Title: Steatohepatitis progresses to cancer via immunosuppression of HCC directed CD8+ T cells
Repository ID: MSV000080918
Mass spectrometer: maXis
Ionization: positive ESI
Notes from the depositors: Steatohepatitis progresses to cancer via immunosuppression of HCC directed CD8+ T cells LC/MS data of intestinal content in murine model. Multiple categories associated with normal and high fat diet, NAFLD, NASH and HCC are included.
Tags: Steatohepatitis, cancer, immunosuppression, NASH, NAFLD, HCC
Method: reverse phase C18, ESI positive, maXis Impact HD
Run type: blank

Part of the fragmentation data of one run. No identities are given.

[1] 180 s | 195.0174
mass/charge: 173.9834, 135.0413, 179.1057, 155.9770, 120.0805, 192.1238, 105.0697, 97.9911, 149.0159, 186.9854, 188.9573, 167.0589, 153.9460, 172.9909, 152.9249, 159.0496, 131.0012, 171.9909
INTENSITY: 100, 42, 42, 39, 38, 33, 27, 22, 22, 22, 18, 17, 16, 16, 14, 13, 12, 12

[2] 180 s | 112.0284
mass/charge: 112.0275, 93.0232, 84.0177, 88.0213, 80.0078, 98.0186, 101.0109, 99.0235, 90.0156, 88.9515, 103.0220, 109.0150, 88.9721
INTENSITY: 100, 34, 17, 10, 9, 9, 9, 9, 8, 7, 7, 6, 5

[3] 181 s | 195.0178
mass/charge: 155.9729, 173.9816, 135.0436, 170.9741, 133.0842, 152.0438, 150.1352, 130.9998, 153.9796, 172.0498, 135.1168, 191.9954, 111.9817, 149.0095, 109.1013, 136.0469, 153.0081, 173.9245
INTENSITY: 100, 92, 81, 77, 71, 47, 45, 44, 44, 44, 42, 42, 39, 39, 37, 35, 31, 29

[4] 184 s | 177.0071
mass/charge: 167.0248, 149.0096, 177.0072, 83.9855, 154.9948, 159.0174, 166.9970, 130.9999, 138.0375, 140.9945, 156.9954, 94.8992, 147.0769, 134.9297, 83.0813
INTENSITY: 100, 72, 71, 39, 36, 31, 31, 28, 28, 26, 24, 22, 20, 19, 15

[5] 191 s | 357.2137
mass/charge: 250.1543, 357.2152, 202.1094, 143.0915, 216.1252, 123.1188, 227.1096, 215.8811, 281.0096, 131.0060, 329.0902, 263.1489, 355.2054, 264.1671, 335.1009, 140.9935, 205.1198, 286.1135
INTENSITY: 100, 100, 31, 28, 28, 23, 23, 16, 16, 15, 15, 14, 14, 14, 14, 14, 14, 14

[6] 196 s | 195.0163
mass/charge: 135.0408, 155.9738, 171.9854, 195.0178, 172.9708, 132.9595, 175.0553, 93.0697, 120.0804, 168.9760, 186.9891, 107.0487, 184.0869, 177.1064, 177.0051, 126.0955, 182.9408, 124.9685
INTENSITY: 100, 61, 51, 46, 39, 37, 35, 33, 33, 31, 27, 24, 23, 22, 21, 19, 17, 13

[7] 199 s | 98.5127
mass/charge: 87.0045, 96.0120
INTENSITY: 100, 81

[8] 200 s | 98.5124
mass/charge: 96.0112, 87.0052, 86.0101, 77.9976
INTENSITY: 100, 94, 82, 63

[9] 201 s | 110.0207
mass/charge: 87.0053, 96.0120, 99.0103, 98.0212, 105.0190, 108.0267, 78.0001
INTENSITY: 100, 92, 40, 38, 34, 21, 19

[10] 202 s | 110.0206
mass/charge: 96.0096, 87.0044, 99.0135, 86.0061, 100.0118, 88.0249, 106.0155
INTENSITY: 100, 91, 81, 31, 25, 22, 20

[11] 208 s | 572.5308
mass/charge: 526.5063, 527.0162, 432.6735, 451.4715, 548.5264, 392.1289, 294.0802, 440.4832, 498.4869, 531.5038, 570.7968, 148.0591, 410.1038, 527.1959, 509.5590, 436.9849, 311.0777, 324.9406
INTENSITY: 100, 30, 13, 13, 13, 12, 12, 11, 11, 11, 11, 11, 10, 10, 9, 9, 9, 9

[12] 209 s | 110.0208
mass/charge: 96.0093, 87.0038, 105.0136, 98.0169, 99.0159, 78.0008, 89.9403, 90.9478
INTENSITY: 100, 56, 27, 15, 15, 14, 11, 11

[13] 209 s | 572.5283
mass/charge: 526.5099, 527.0103, 544.0016, 224.8710, 200.1428, 506.8286, 360.1115, 527.5077, 531.5251, 83.0893, 154.9988, 547.4624, 512.8339, 136.0746, 184.9338, 356.1099, 459.0019, 140.0686
INTENSITY: 100, 39, 19, 18, 17, 14, 13, 13, 13, 13, 13, 13, 12, 12, 12, 12, 12, 11

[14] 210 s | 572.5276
mass/charge: 526.5051, 527.0139, 149.0112, 131.0032, 535.5295, 337.2052, 510.4908, 397.8158, 455.9508, 309.1065, 562.3122, 569.7405, 193.0960, 493.2494, 449.5118, 469.0815, 250.9307, 239.0873
INTENSITY: 100, 27, 20, 19, 14, 13, 13, 13, 12, 12, 12, 12, 11, 11, 11, 11, 11, 10

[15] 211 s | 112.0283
mass/charge: 112.0288, 97.0092, 84.0148, 99.0194, 90.0169, 100.0224, 89.0038, 109.0160, 93.0208
INTENSITY: 100, 34, 24, 12, 12, 10, 10, 10, 8

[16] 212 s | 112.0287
mass/charge: 112.0285, 99.0212, 93.0215, 98.0193, 90.0147, 88.0055, 84.0163, 109.0270, 79.0293, 88.0258, 102.0253, 87.0039, 107.0246, 88.9525, 97.9681
INTENSITY: 100, 31, 24, 18, 18, 16, 9, 9, 7, 7, 7, 6, 6, 5, 5

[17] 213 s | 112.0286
mass/charge: 112.0285, 99.0237, 93.0229, 88.0246, 88.0059, 75.0466, 84.9965, 97.0285, 108.0231, 100.0318
INTENSITY: 100, 15, 9, 8, 7, 6, 6, 5, 5, 5

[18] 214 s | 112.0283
mass/charge: 112.0300, 84.0138, 99.0211, 89.0130, 102.0256, 109.0160, 90.0145, 100.0288, 108.0260, 110.0095, 88.9529, 83.9818, 93.0212, 107.0108, 104.9853
INTENSITY: 100, 13, 13, 11, 7, 7, 6, 6, 6, 6, 5, 5, 5, 4, 4

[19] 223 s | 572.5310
mass/charge: 526.5032, 131.0027, 528.5042, 187.9991, 234.0733, 526.4224, 223.0495, 227.9395, 535.5190, 541.0234, 527.0096, 250.9087, 408.7146, 496.1021, 224.9795, 547.5106, 159.0039, 303.1768
INTENSITY: 100, 17, 17, 17, 14, 14, 13, 13, 13, 12, 11, 10, 10, 10, 9, 9, 9, 9

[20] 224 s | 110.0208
mass/charge: 96.0117, 78.0004, 99.0135, 86.0092, 110.0189, 93.0200, 90.9545, 82.9948, 85.0129
INTENSITY: 100, 44, 32, 20, 20, 18, 18, 16, 11

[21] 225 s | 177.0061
mass/charge: 177.0065, 149.0127, 131.0019, 119.0474, 151.0573, 97.9916, 154.0213, 122.0268, 170.9872, 152.0171, 114.9689, 167.9508
INTENSITY: 100, 41, 38, 36, 25, 17, 17, 16, 16, 15, 12, 8

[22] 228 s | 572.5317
mass/charge: 526.5062, 527.0090, 209.1078, 392.6816, 525.7805, 502.2850, 526.7714, 143.0401, 170.0758, 421.0652, 555.0087, 499.0499, 319.0228, 321.2238, 449.1815, 548.5375, 252.8875, 136.0746
INTENSITY: 100, 22, 13, 13, 13, 13, 13, 12, 12, 12, 12, 11, 11, 11, 11, 11, 10, 10

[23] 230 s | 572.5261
mass/charge: 526.5051, 527.0158, 149.0104, 527.4988, 179.0085, 337.2074, 566.9482, 550.2549, 201.1207, 373.9818, 399.2610, 430.4587, 369.0941, 569.9471, 364.8999, 481.0701, 254.9175, 484.1196
INTENSITY: 100, 31, 21, 15, 13, 12, 11, 11, 11, 10, 10, 10, 9, 9, 9, 9, 8, 8

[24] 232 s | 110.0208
mass/charge: 87.0062, 96.0100, 77.9992, 89.8780, 93.0196, 108.0243, 99.0110
INTENSITY: 100, 78, 30, 23, 23, 23, 17

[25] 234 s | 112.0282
mass/charge: 112.0285, 99.0222, 97.0078, 97.0273, 88.0108, 98.0171, 84.0178, 79.0142, 93.0199, 75.0428, 98.9866
INTENSITY: 100, 21, 15, 15, 14, 12, 12, 11, 11, 10, 7

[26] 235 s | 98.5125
mass/charge: 96.0089, 87.0068
INTENSITY: 100, 73

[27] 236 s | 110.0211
mass/charge: 87.0057, 88.0231, 96.0117, 99.0127, 87.1086, 97.0090, 100.0127, 105.0135
INTENSITY: 100, 33, 33, 30, 26, 22, 22, 10

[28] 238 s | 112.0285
mass/charge: 112.0286, 99.0190, 93.0200, 84.0175, 75.0111, 100.0137, 107.0226, 109.0165, 82.9822, 98.0060, 97.0261
INTENSITY: 100, 29, 25, 22, 13, 10, 10, 7, 6, 6, 5

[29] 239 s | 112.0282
mass/charge: 112.0287, 88.0041, 93.0218, 84.0153, 99.0186, 90.0161, 97.0090, 89.0030, 100.0114, 103.0207, 79.0193
INTENSITY: 100, 28, 27, 14, 9, 8, 8, 7, 7, 7, 7

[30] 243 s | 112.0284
mass/charge: 112.0282, 93.0217, 97.0314, 106.0347, 98.0136, 99.0203, 88.0244, 104.0236, 109.0308, 97.0070, 102.0274
INTENSITY: 100, 35, 16, 13, 10, 9, 9, 8, 8, 8, 6
